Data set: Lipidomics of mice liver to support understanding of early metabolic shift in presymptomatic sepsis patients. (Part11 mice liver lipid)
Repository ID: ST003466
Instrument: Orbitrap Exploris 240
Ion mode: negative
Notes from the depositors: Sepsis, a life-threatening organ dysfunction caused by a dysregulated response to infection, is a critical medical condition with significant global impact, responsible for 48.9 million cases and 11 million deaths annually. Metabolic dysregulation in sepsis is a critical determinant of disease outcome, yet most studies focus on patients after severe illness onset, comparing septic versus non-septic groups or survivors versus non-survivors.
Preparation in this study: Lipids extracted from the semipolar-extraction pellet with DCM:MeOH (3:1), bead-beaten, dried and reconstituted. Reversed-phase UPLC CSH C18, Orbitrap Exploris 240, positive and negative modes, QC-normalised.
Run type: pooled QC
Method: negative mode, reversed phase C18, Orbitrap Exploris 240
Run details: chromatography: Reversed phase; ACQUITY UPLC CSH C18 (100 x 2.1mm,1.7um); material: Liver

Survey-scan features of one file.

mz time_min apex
686.913 1.41 2.4e5
468.817 1.41 2.3e5
605.007 1.41 2.2e5
575.069 1.41 2.2e5
227.494 1.41 1.8e5
635.001 1.41 1.7e5
663.996 1.41 1.7e5
614.748 1.41 1.7e5
610.983 1.41 1.5e5
509.100 1.42 1.5e6
507.121 1.42 1.4e6
497.093 1.42 1.2e6
551.012 1.42 1.0e6
604.043 1.42 8.3e5
465.093 1.42 6.8e5
487.112 1.42 5.3e5
705.976 1.42 4.7e5
419.051 1.42 4.4e5
488.113 1.42 3.7e5
445.084 1.42 3.5e5
433.102 1.42 3.1e5
526.090 1.42 2.5e5
604.009 1.42 2.0e5
716.964 1.42 2.0e5
601.007 1.43 4.2e5
1438.273 1.43 3.8e5
313.078 1.43 2.8e5
591.136 1.43 2.8e5
723.960 1.43 2.8e5
676.024 1.43 2.6e5
704.938 1.43 2.3e5
533.118 1.43 1.8e5
688.911 1.43 1.5e5
586.981 1.44 1.0e6
645.992 1.44 4.6e5
619.016 1.44 4.5e5
657.021 1.44 4.4e5
599.320 1.44 3.7e5
534.804 1.44 2.5e5
595.096 1.44 1.7e5
623.091 1.45 2.4e5
493.070 1.45 1.9e5
485.338 1.47 2.6e5
307.856 1.47 1.9e5
524.299 1.47 1.7e5
678.978 1.48 2.0e5
504.067 1.48 1.8e5
578.217 1.48 1.5e5
523.126 1.48 1.4e5
466.816 1.50 2.7e5
581.957 1.51 4.0e5
591.987 1.51 3.9e5
225.008 1.51 1.5e5
563.033 1.52 1.3e6
637.052 1.52 1.3e6
655.977 1.52 2.6e5
666.005 1.52 2.3e5
299.026 1.52 1.6e5
549.069 1.53 3.6e5
493.069 1.55 3.8e5
609.037 1.56 8.2e5
655.062 1.56 3.2e5
371.066 1.56 3.0e5
554.346 1.59 1.6e5
681.096 1.64 4.0e5
710.050 1.64 1.7e5
638.053 1.66 4.4e5
655.976 1.66 2.5e5
666.005 1.66 2.1e5
657.975 1.66 1.8e5
655.062 1.67 5.6e5
521.083 1.67 3.7e5
701.982 1.67 3.5e5
691.953 1.67 2.8e5
656.980 1.67 2.1e5
712.011 1.67 1.9e5
667.009 1.67 1.8e5
637.052 1.70 9.0e5
639.050 1.70 3.4e5
533.040 1.72 5.1e5
636.031 1.75 3.5e5
585.981 1.76 2.4e5
596.010 1.77 9.9e5
606.038 1.77 7.5e5
371.066 1.77 2.1e5
502.027 1.79 1.1e6
445.078 1.79 9.5e5
491.998 1.79 8.7e5
481.969 1.79 2.8e5
523.056 1.79 2.6e5
516.079 1.79 2.0e5
487.126 1.79 1.8e5
552.010 1.79 1.6e5
607.077 1.81 8.9e5
626.002 1.81 2.5e5
447.062 1.81 2.4e5
563.069 1.81 2.3e5
655.976 1.87 6.2e5
666.005 1.87 5.2e5
645.948 1.87 1.5e5
228.960 1.88 1.7e5
341.049 1.89 4.0e5
210.950 1.90 1.2e6
256.955 1.90 1.2e6
221.025 1.90 7.9e5
493.242 1.90 5.1e5
299.002 1.90 3.6e5
204.974 1.90 2.1e5
636.349 1.90 2.0e5
698.320 1.90 1.8e5
674.024 1.97 9.3e5
299.027 1.98 1.2e6
1160.164 1.98 1.2e6
371.066 1.98 8.8e5
719.091 1.98 5.9e5
507.121 1.98 5.6e5
720.010 1.98 5.5e5
678.062 1.98 4.4e5
778.995 1.98 3.4e5
760.932 1.98 2.4e5
300.026 1.98 2.1e5
669.034 1.98 1.9e5
669.117 1.98 1.7e5
301.023 1.98 1.5e5
770.961 1.99 1.3e6
773.960 1.99 9.0e5
623.109 1.99 7.3e5
203.074 1.99 6.8e5
413.003 1.99 5.7e5
201.071 1.99 5.1e5
580.234 1.99 3.7e5
776.958 1.99 3.1e5
1115.244 1.99 2.9e5
649.088 1.99 2.8e5
684.054 1.99 2.6e5
227.495 1.99 2.4e5
783.949 1.99 2.3e5
402.974 1.99 2.2e5
763.930 1.99 2.2e5
797.980 1.99 2.1e5
762.930 1.99 2.0e5
738.014 1.99 1.9e5
447.064 1.99 1.5e5
298.046 2.00 1.5e6
701.086 2.00 1.4e6
203.087 2.00 1.3e6
625.104 2.00 1.1e6
299.044 2.00 9.4e5
695.110 2.00 6.6e5
285.065 2.00 6.1e5
730.039 2.00 5.6e5
359.084 2.00 4.8e5
681.024 2.00 4.6e5
1122.193 2.00 4.6e5
679.024 2.00 4.1e5
317.072 2.00 4.1e5
778.954 2.00 3.3e5
722.008 2.00 3.0e5
633.064 2.00 2.9e5
243.053 2.00 2.9e5
388.873 2.00 2.8e5
678.026 2.00 2.8e5
723.009 2.00 2.8e5
777.958 2.00 2.8e5
665.156 2.00 2.6e5
450.844 2.00 2.5e5
790.985 2.00 2.4e5
431.032 2.00 2.3e5
577.105 2.00 2.2e5
404.971 2.00 1.7e5
561.131 2.01 1.4e6
607.137 2.01 1.3e6
548.297 2.01 3.9e5
779.995 2.01 3.1e5
610.267 2.01 3.1e5
721.011 2.01 2.9e5
677.025 2.01 2.7e5
693.035 2.01 2.5e5
322.887 2.01 2.2e5
750.042 2.01 2.1e5
664.080 2.01 2.0e5
792.981 2.01 1.8e5
1129.186 2.02 1.1e6
933.339 2.02 5.3e5
694.112 2.02 3.8e5
664.994 2.02 3.2e5
680.025 2.02 3.1e5
749.042 2.02 2.4e5
709.019 2.02 2.0e5
683.055 2.03 7.3e5
667.116 2.03 4.2e5
889.369 2.03 3.8e5
523.062 2.03 3.7e5
707.019 2.03 2.2e5
440.887 2.03 1.5e5
668.033 2.04 3.4e5
1166.160 2.04 2.5e5
242.943 2.04 2.0e5
661.000 2.06 8.2e5
662.997 2.06 8.2e5
